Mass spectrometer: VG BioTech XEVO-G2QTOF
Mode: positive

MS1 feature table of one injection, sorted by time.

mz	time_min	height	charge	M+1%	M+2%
351.186	12.14	2.1e2	-	-	-
363.157	12.14	1.6e2	-	-	-
284.326	12.14	1.3e2	-	-	-
139.914	12.15	1.2e2	-	-	-
349.171	12.16	2.8e2	-	-	-
111.020	12.16	1.7e2	-	-	-
187.126	12.16	1.6e2	-	-	-
365.157	12.17	2.2e2	-	-	-
367.181	12.17	1.9e2	-	-	-
363.145	12.17	1.4e2	-	-	-
159.120	12.17	1.4e2	-	-	-
246.121	12.17	1.3e2	-	-	-
381.160	12.18	2.3e2	-	-	-
338.339	12.19	2.4e2	-	-	-
353.205	12.19	2.0e2	-	-	-
321.132	12.19	2.0e2	-	-	-
102.073	12.19	2.0e2	-	-	-
170.096	12.19	1.4e2	-	-	-
231.103	12.20	1.7e2	-	-	-
365.179	12.20	1.6e2	-	-	-
122.921	12.20	1.3e2	-	-	-
202.178	12.23	3.8e2	-	-	-
198.144	12.23	2.3e2	-	-	-
273.109	12.23	1.6e2	-	-	-
526.226	12.23	1.5e2	-	-	-
102.090	12.23	1.3e2	-	-	-
349.125	12.24	1.4e2	-	-	-
233.079	12.25	2.4e2	-	-	-
251.184	12.26	2.0e2	-	-	-
170.093	12.26	1.6e2	-	-	-
338.349	12.26	1.4e2	-	-	-
351.191	12.27	3.1e2	-	-	-
212.125	12.27	2.7e2	-	-	-
246.116	12.27	1.8e2	-	-	-
413.175	12.27	1.7e2	-	-	-
200.166	12.29	3.5e2	-	-	-
525.213	12.30	2.4e2	-	-	-
191.958	12.30	2.0e2	-	-	-
363.155	12.30	1.7e2	-	-	-
187.123	12.30	1.6e2	-	-	-
367.185	12.31	3.0e2	-	-	-
375.207	12.31	1.4e2	-	-	-
415.196	12.32	1.3e2	-	-	-
254.150	12.33	3.5e2	-	-	-
347.179	12.33	1.9e2	-	-	-
235.178	12.33	1.8e2	-	-	-
189.959	12.33	1.6e2	-	-	-
326.382	12.33	1.4e2	-	-	-
809.547	12.33	1.3e2	-	-	-
353.211	12.34	2.7e2	-	-	-
235.134	12.34	1.4e2	-	-	-
149.024	12.34	1.3e2	-	-	-
367.180	12.37	2.8e2	-	-	-
212.124	12.37	2.7e2	-	-	-
279.095	12.37	1.8e2	-	-	-
284.334	12.37	1.3e2	-	-	-
365.172	12.38	4.0e2	-	-	-
351.192	12.38	3.0e2	-	-	-
139.914	12.38	1.3e2	-	-	-
171.148	12.39	4.0e2	-	-	-
354.411	12.39	3.9e2	-	-	-
233.074	12.39	2.8e2	-	-	-
381.170	12.39	1.7e2	-	-	-
422.309	12.39	1.6e2	-	-	-
428.994	12.39	1.3e2	-	-	-
187.126	12.40	3.2e2	-	-	-
367.194	12.40	2.3e2	-	-	-
284.338	12.40	1.4e2	-	-	-
184.135	12.40	1.3e2	-	-	-
349.175	12.41	3.9e2	-	-	-
170.096	12.41	2.4e2	-	-	-
231.098	12.42	2.5e2	-	-	-
135.079	12.42	1.3e2	-	-	-
242.286	12.43	2.7e2	-	-	-
399.192	12.43	2.5e2	-	-	-
321.133	12.43	1.6e2	-	-	-
391.287	12.43	1.4e2	-	-	-
140.101	12.43	1.3e2	-	-	-
525.220	12.44	3.1e2	-	-	-
559.105	12.44	2.8e2	-	-	-
207.159	12.44	2.3e2	-	-	-
565.142	12.44	1.7e2	-	-	-
124.086	12.45	4.1e2	-	-	-
335.201	12.45	3.1e2	-	-	-
246.120	12.45	1.9e2	-	-	-
235.184	12.45	1.5e2	-	-	-
235.173	12.45	1.4e2	-	-	-
536.170	12.46	3.9e2	-	-	-
383.180	12.46	1.5e2	-	-	-
721.492	12.46	1.2e2	-	-	-
171.151	12.50	2.3e2	-	-	-
569.361	12.50	1.8e2	-	-	-
130.121	12.50	1.4e2	-	-	-
558.091	12.51	3.8e2	-	-	-
139.911	12.51	1.6e2	-	-	-
236.144	12.52	2.8e2	-	-	-
143.119	12.52	1.6e2	-	-	-
279.098	12.52	1.6e2	-	-	-
706.134	12.52	1.4e2	-	-	-
207.161	12.54	2.4e2	-	-	-
235.179	12.55	2.3e2	-	-	-
347.190	12.55	1.7e2	-	-	-
337.212	12.55	1.6e2	-	-	-
171.141	12.55	1.3e2	-	-	-
103.129	12.55	1.3e2	-	-	-
198.150	12.57	3.1e2	-	-	-
537.167	12.57	2.4e2	-	-	-
103.957	12.57	1.8e2	-	-	-
290.145	12.57	1.5e2	-	-	-
159.118	12.57	1.5e2	-	-	-
182.189	12.58	3.4e2	-	-	-
363.155	12.58	2.4e2	-	-	-
242.282	12.58	1.9e2	-	-	-
279.230	12.58	1.3e2	-	-	-
202.178	12.59	4.1e2	1	14	-
207.158	12.59	2.3e2	-	-	-
236.137	12.59	3.2e2	-	-	-
140.107	12.59	1.8e2	-	-	-
413.174	12.59	1.8e2	-	-	-
236.142	12.61	3.9e2	-	-	-
351.182	12.61	2.1e2	-	-	-
429.241	12.61	1.9e2	-	-	-
212.164	12.61	1.8e2	-	-	-
557.113	12.61	1.6e2	-	-	-
347.174	12.61	1.3e2	-	-	-
381.169	12.64	2.4e2	-	-	-
111.091	12.66	1.6e2	-	-	-
347.187	12.67	2.5e2	-	-	-
227.180	12.67	2.4e2	-	-	-
212.129	12.67	2.1e2	-	-	-
184.134	12.69	2.4e2	-	-	-
353.211	12.70	2.4e2	-	-	-
70.065	12.72	2.0e2	-	-	-
413.181	12.72	1.6e2	-	-	-
349.182	12.73	3.7e2	-	-	-
129.111	12.73	2.6e2	-	-	-
135.079	12.73	1.9e2	-	-	-
526.225	12.73	1.3e2	-	-	-
122.924	12.76	1.8e2	-	-	-
200.127	12.78	3.8e2	-	-	-
99.511	12.80	4.1e2	-	-	-
99.969	12.80	4.1e2	-	-	-
109.521	12.80	3.8e2	-	-	-
92.501	12.80	3.5e2	-	-	-
98.959	12.80	3.4e2	-	-	-
89.006	12.80	3.4e2	-	-	-
183.961	12.80	2.5e2	-	-	-
304.892	12.80	2.5e2	-	-	-
202.996	12.80	1.9e2	-	-	-
159.987	12.80	1.4e2	-	-	-
153.958	12.82	3.8e2	-	-	-
102.034	12.82	3.7e2	-	-	-
176.950	12.83	3.0e2	-	-	-
199.990	12.83	1.6e2	-	-	-
136.058	12.83	1.5e2	-	-	-
128.953	12.84	2.2e2	-	-	-
284.902	12.84	1.9e2	-	-	-
176.088	12.84	1.5e2	-	-	-
169.086	12.85	1.7e2	-	-	-
169.974	12.87	3.5e2	-	-	-
111.985	12.87	2.2e2	-	-	-
137.988	12.87	2.1e2	-	-	-
130.491	12.87	1.5e2	-	-	-
179.990	12.87	1.4e2	-	-	-
161.980	12.90	1.7e2	2	36	-
286.906	12.90	1.5e2	-	-	-
249.915	12.91	3.5e2	-	-	-
166.992	12.91	1.8e2	-	-	-
243.883	12.91	2.3e2	-	-	-
102.014	12.91	1.8e2	-	-	-
127.967	12.91	1.5e2	-	-	-
160.983	12.91	3.2e2	-	-	-
238.941	12.91	1.5e2	-	-	-
354.839	12.92	2.5e2	-	-	-
186.958	12.92	2.2e2	-	-	-
255.929	12.92	1.3e2	-	-	-
356.838	12.92	2.0e2	-	-	-
253.910	12.92	1.8e2	-	-	-
413.739	12.92	1.7e2	-	-	-
239.885	12.92	1.5e2	-	-	-
258.890	12.93	3.2e2	-	-	-
229.932	12.93	2.7e2	-	-	-
125.962	12.93	1.9e2	-	-	-
358.842	12.93	1.5e2	-	-	-
140.951	12.93	2.8e2	-	-	-
108.962	12.93	2.0e2	-	-	-
171.147	12.93	1.3e2	-	-	-
255.915	12.94	2.1e2	-	-	-
156.992	12.94	1.9e2	-	-	-
166.985	12.94	1.8e2	-	-	-
313.819	12.94	1.6e2	-	-	-
168.998	12.94	1.4e2	-	-	-
172.953	12.94	1.3e2	-	-	-
102.013	12.94	3.5e2	-	-	-
199.029	12.94	1.7e2	-	-	-
150.990	12.94	1.4e2	-	-	-
181.977	12.95	2.2e2	-	-	-
139.468	12.95	1.7e2	-	-	-
283.906	12.95	1.4e2	-	-	-
274.858	12.95	1.2e2	-	-	-
213.890	12.96	2.2e2	-	-	-
109.021	12.96	2.1e2	-	-	-
137.987	12.96	1.8e2	-	-	-
147.930	12.96	1.7e2	-	-	-
115.963	12.96	1.6e2	-	-	-
158.989	12.97	1.4e2	-	-	-
200.998	12.97	1.4e2	-	-	-
144.985	12.98	3.8e2	-	-	-
154.964	12.99	2.8e2	-	-	-
190.958	12.99	1.5e2	-	-	-
98.511	13.00	3.5e2	-	-	-
114.972	13.00	1.6e2	-	-	-
90.008	13.00	1.5e2	-	-	-
172.956	13.01	3.1e2	-	-	-
200.992	13.01	1.9e2	-	-	-
152.995	13.05	1.2e2	-	-	-
186.978	13.06	2.9e2	-	-	-
223.984	13.06	2.2e2	-	-	-
142.962	13.06	2.2e2	-	-	-
193.925	13.06	2.1e2	-	-	-
180.990	13.06	1.9e2	-	-	-
147.971	13.06	1.8e2	-	-	-
138.477	13.06	1.5e2	-	-	-
140.949	13.07	3.0e2	-	-	-
186.984	13.07	2.5e2	-	-	-
140.996	13.07	1.9e2	-	-	-
114.968	13.08	2.2e2	-	-	-
223.989	13.08	1.9e2	-	-	-
154.967	13.09	4.2e2	-	-	-
219.926	13.09	1.5e2	-	-	-
102.009	13.09	1.5e2	-	-	-
193.931	13.10	2.0e2	-	-	-
137.964	13.10	1.5e2	-	-	-
187.962	13.10	1.3e2	-	-	-
183.983	13.11	2.8e2	-	-	-
139.990	13.11	2.4e2	-	-	-
156.963	13.12	2.8e2	-	-	-
141.983	13.12	1.5e2	-	-	-
275.884	13.12	1.2e2	-	-	-
156.987	13.12	1.2e2	-	-	-
111.985	13.13	2.8e2	-	-	-
165.980	13.13	1.9e2	-	-	-
126.967	13.15	2.1e2	-	-	-
140.990	13.15	1.9e2	-	-	-
208.942	13.15	1.9e2	-	-	-
183.966	13.15	1.5e2	-	-	-
130.006	13.18	3.6e2	-	-	-
111.982	13.18	2.3e2	-	-	-
144.981	13.19	1.9e2	-	-	-
112.955	13.20	2.2e2	-	-	-
141.990	13.20	1.4e2	-	-	-
126.956	13.21	1.5e2	-	-	-
115.963	13.21	1.4e2	-	-	-
163.940	13.22	1.6e2	-	-	-
154.974	13.22	1.3e2	-	-	-
258.888	13.23	2.1e2	-	-	-
303.886	13.24	1.7e2	-	-	-
149.933	13.24	1.4e2	-	-	-
114.972	13.24	1.7e2	-	-	-
193.925	13.24	1.3e2	-	-	-
140.949	13.25	1.8e2	-	-	-
241.882	13.25	1.8e2	-	-	-
131.966	13.27	1.3e2	-	-	-
155.969	13.28	1.6e2	-	-	-
182.962	13.32	3.2e2	-	-	-
275.888	13.32	2.4e2	-	-	-
193.930	13.32	1.9e2	-	-	-
156.965	13.33	3.7e2	-	-	-
208.941	13.34	1.3e2	-	-	-
139.966	13.35	3.6e2	-	-	-
184.989	13.35	3.0e2	-	-	-
180.987	13.35	1.4e2	-	-	-
241.887	13.36	3.4e2	-	-	-
145.927	13.37	3.0e2	-	-	-
169.979	13.38	3.1e2	-	-	-
145.931	13.38	2.2e2	-	-	-
140.997	13.38	1.5e2	-	-	-
183.989	13.39	2.5e2	-	-	-
129.954	13.39	1.4e2	-	-	-
154.988	13.40	2.1e2	-	-	-
131.971	13.40	2.0e2	-	-	-
180.990	13.41	1.7e2	-	-	-
112.957	13.41	1.5e2	-	-	-
130.011	13.41	1.4e2	-	-	-
186.981	13.41	2.3e2	-	-	-
117.938	13.41	1.7e2	-	-	-
128.970	13.41	1.6e2	-	-	-
102.016	13.41	1.3e2	-	-	-
131.968	13.42	2.3e2	-	-	-
241.884	13.45	2.0e2	-	-	-
184.962	13.45	1.5e2	-	-	-
276.896	13.46	2.3e2	-	-	-
161.967	13.46	1.7e2	-	-	-
117.933	13.47	2.3e2	-	-	-
275.884	13.47	1.7e2	-	-	-
193.927	13.47	1.3e2	-	-	-
102.012	13.48	1.7e2	-	-	-
258.884	13.49	2.9e2	-	-	-
159.971	13.50	3.3e2	-	-	-
199.990	13.50	1.8e2	-	-	-
137.961	13.50	1.4e2	-	-	-
148.975	13.50	1.3e2	-	-	-
89.939	13.50	1.6e2	-	-	-
107.950	13.52	2.0e2	-	-	-
169.977	13.53	2.0e2	-	-	-
147.929	13.53	1.9e2	-	-	-
100.931	13.53	1.3e2	-	-	-
258.888	13.53	1.8e2	-	-	-
156.962	13.53	1.7e2	-	-	-
303.880	13.53	1.5e2	-	-	-
275.887	13.53	1.3e2	-	-	-
131.972	13.54	2.0e2	-	-	-
154.967	13.54	2.2e2	-	-	-
202.950	13.54	1.3e2	-	-	-
187.959	13.55	1.8e2	-	-	-
89.939	13.56	1.4e2	-	-	-
136.955	13.56	1.3e2	-	-	-
143.961	13.59	4.1e2	-	-	-
258.884	13.59	2.2e2	-	-	-
183.989	13.59	1.5e2	-	-	-
246.862	13.59	1.3e2	-	-	-
241.880	13.60	1.4e2	-	-	-
157.999	13.61	2.1e2	-	-	-
171.991	13.61	2.0e2	-	-	-
128.972	13.61	1.5e2	-	-	-
145.929	13.61	3.4e2	-	-	-
161.969	13.62	1.9e2	1	16	-
97.964	13.63	2.0e2	-	-	-
145.955	13.63	1.9e2	-	-	-
145.923	13.63	1.4e2	-	-	-
136.952	13.66	2.1e2	-	-	-
156.970	13.66	1.8e2	-	-	-
131.931	13.66	1.4e2	-	-	-
263.863	13.67	1.6e2	-	-	-
187.959	13.67	2.7e2	-	-	-
172.978	13.67	1.9e2	-	-	-
133.947	13.67	1.5e2	-	-	-
89.938	13.68	1.5e2	-	-	-
241.885	13.69	2.1e2	-	-	-
130.007	13.69	2.1e2	-	-	-
116.948	13.69	1.4e2	-	-	-
114.969	13.69	1.3e2	-	-	-
164.949	13.70	2.3e2	-	-	-
163.964	13.70	1.5e2	-	-	-
187.969	13.70	1.5e2	-	-	-
235.868	13.71	1.5e2	-	-	-
114.964	13.71	1.7e2	-	-	-
136.952	13.74	3.8e2	-	-	-
169.964	13.74	1.6e2	-	-	-
161.967	13.74	1.8e2	-	-	-
184.957	13.74	1.6e2	-	-	-
164.945	13.75	1.6e2	-	-	-
116.945	13.76	1.5e2	-	-	-
172.978	13.76	1.3e2	-	-	-
97.968	13.77	4.2e2	-	-	-
133.951	13.77	1.5e2	-	-	-
193.928	13.77	1.2e2	-	-	-
156.965	13.78	2.0e2	-	-	-
140.994	13.79	1.9e2	-	-	-
96.960	13.79	1.7e2	-	-	-
158.002	13.79	2.8e2	-	-	-
186.977	13.79	1.6e2	-	-	-
258.887	13.80	2.0e2	-	-	-
241.880	13.80	1.3e2	-	-	-
116.947	13.81	2.0e2	-	-	-
171.991	13.81	1.8e2	-	-	-
154.990	13.81	1.7e2	-	-	-
154.965	13.81	1.6e2	-	-	-
131.973	13.81	1.3e2	-	-	-
117.932	13.82	3.7e2	-	-	-
130.010	13.82	1.6e2	-	-	-
183.989	13.82	1.3e2	-	-	-
145.929	13.83	3.5e2	-	-	-
182.963	13.83	2.4e2	-	-	-
143.961	13.83	3.8e2	-	-	-
304.892	13.83	1.4e2	-	-	-
154.971	13.85	1.9e2	-	-	-
184.963	13.85	1.5e2	-	-	-
163.964	13.85	1.5e2	-	-	-
136.955	13.89	2.8e2	-	-	-
154.963	13.89	2.2e2	-	-	-
154.992	13.89	1.8e2	-	-	-
114.967	13.89	1.3e2	-	-	-
263.865	13.90	1.2e2	-	-	-
136.952	13.91	3.6e2	-	-	-
97.971	13.91	2.2e2	-	-	-
161.968	13.91	1.6e2	-	-	-
246.864	13.91	1.3e2	-	-	-
100.932	13.95	2.0e2	-	-	-
156.968	13.96	1.4e2	-	-	-
187.964	13.96	2.0e2	-	-	-
137.960	13.96	1.6e2	-	-	-
102.012	13.97	2.4e2	-	-	-
96.961	13.97	1.7e2	-	-	-
145.927	13.98	2.6e2	-	-	-
163.964	13.98	1.4e2	-	-	-
131.928	13.99	1.4e2	-	-	-
154.984	14.00	1.9e2	-	-	-
106.991	14.00	1.6e2	-	-	-
100.931	14.04	1.7e2	-	-	-
